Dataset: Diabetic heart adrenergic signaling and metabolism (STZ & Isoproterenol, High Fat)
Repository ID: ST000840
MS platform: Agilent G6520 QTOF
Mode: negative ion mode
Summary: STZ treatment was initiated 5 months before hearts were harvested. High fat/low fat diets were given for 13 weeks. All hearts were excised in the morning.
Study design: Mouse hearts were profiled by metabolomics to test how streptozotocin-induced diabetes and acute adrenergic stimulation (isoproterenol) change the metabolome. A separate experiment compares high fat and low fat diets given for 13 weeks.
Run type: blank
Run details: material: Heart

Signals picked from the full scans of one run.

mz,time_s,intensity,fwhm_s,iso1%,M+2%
838.582,371,1.6e3,8,-,-
1004.531,371,1.4e3,14,-,-
280.883,372,3.6e3,31,-,-
415.953,372,1.9e3,42,-,-
730.685,372,1.9e3,10,-,-
470.837,372,1.9e3,19,-,-
858.538,372,1.5e3,20,-,-
550.762,372,1.5e3,16,-,-
96.916,372,1.5e3,29,-,-
346.915,373,2.5e3,36,-,-
386.844,373,2.4e3,31,-,-
924.564,373,1.6e3,17,67,-
680.761,373,1.6e3,5,-,-
1038.513,373,1.5e3,7,-,-
856.562,373,1.5e3,12,-,-
874.509,374,3.6e3,39,59,-
450.880,374,3.2e3,32,-,-
468.842,374,2.6e3,33,-,-
492.805,374,1.9e3,33,-,-
850.466,374,1.7e3,19,-,-
315.987,374,1.7e3,27,-,-
566.767,374,1.7e3,8,-,-
460.809,374,1.7e3,12,-,-
526.959,374,1.5e3,5,-,-
604.834,374,1.4e3,14,-,-
826.626,374,1.4e3,22,-,-
900.550,375,2.3e3,53,-,-
282.880,375,2.2e3,30,-,-
402.875,375,2.2e3,22,-,-
646.817,375,1.8e3,7,-,-
185.034,375,1.6e3,14,-,-
874.634,375,1.5e3,9,-,-
788.628,375,1.5e3,5,-,-
828.627,375,1.5e3,9,-,-
670.784,375,1.4e3,5,-,-
576.791,375,1.4e3,12,-,-
484.875,376,2.4e3,34,-,-
540.808,376,2.1e3,34,-,-
320.874,376,1.9e3,21,-,-
160.990,376,1.7e3,13,-,-
528.883,376,1.6e3,23,-,-
576.880,376,1.5e3,11,-,-
378.911,376,1.5e3,15,-,-
410.887,377,5.3e3,42,-,-
742.515,377,4.3e3,41,-,-
364.880,377,2.2e3,29,-,-
412.885,377,2.1e3,37,-,-
556.837,377,1.7e3,10,-,-
296.911,377,1.6e3,18,-,-
604.763,378,1.8e3,9,-,-
57.031,378,1.6e3,14,-,-
444.115,378,1.6e3,35,-,-
452.875,378,1.4e3,33,-,-
550.837,379,2.6e3,19,-,-
924.576,379,1.5e3,7,-,-
730.772,379,1.4e3,6,-,-
568.876,379,1.4e3,12,-,-
508.834,380,2.1e3,24,-,-
404.956,380,1.7e3,48,-,-
486.872,380,1.7e3,28,-,-
552.839,380,1.5e3,10,-,-
628.805,380,1.5e3,18,-,-
518.847,380,1.4e3,6,-,-
263.091,380,1.4e3,6,-,-
899.555,381,4.6e3,51,-,-
470.925,381,2.6e3,31,-,-
444.884,381,2.3e3,15,-,-
338.919,381,1.7e3,29,-,-
333.953,381,1.6e3,42,-,-
147.988,382,3.5e3,48,-,-
686.823,382,2.1e3,6,-,-
446.882,382,1.6e3,23,-,-
446.962,382,1.5e3,24,-,-
426.920,383,6.0e3,50,-,-
215.023,383,5.7e3,45,-,-
980.555,383,4.3e3,11,-,-
443.114,383,4.0e3,162,-,-
646.839,383,2.9e3,6,-,-
526.882,383,2.0e3,21,-,-
566.958,383,1.4e3,21,-,-
376.891,384,2.8e3,105,-,-
743.514,384,2.0e3,73,-,-
635.188,384,1.9e3,77,-,-
576.888,384,1.9e3,10,-,-
896.576,384,1.6e3,17,-,-
807.966,384,1.4e3,4,-,-
429.357,385,4.6e3,43,-,-
632.905,385,3.4e3,10,-,-
165.033,385,2.2e3,29,-,-
875.505,385,1.7e3,12,-,-
546.811,385,1.6e3,29,-,-
600.842,385,1.6e3,6,-,-
442.118,386,3.2e3,168,-,-
653.467,386,3.0e3,63,42,47
844.593,386,2.9e3,20,-,-
494.883,386,2.2e3,27,-,-
1062.560,386,2.1e3,26,-,-
981.560,386,2.0e3,23,-,-
792.776,386,1.9e3,8,-,-
264.914,386,1.4e3,8,-,-
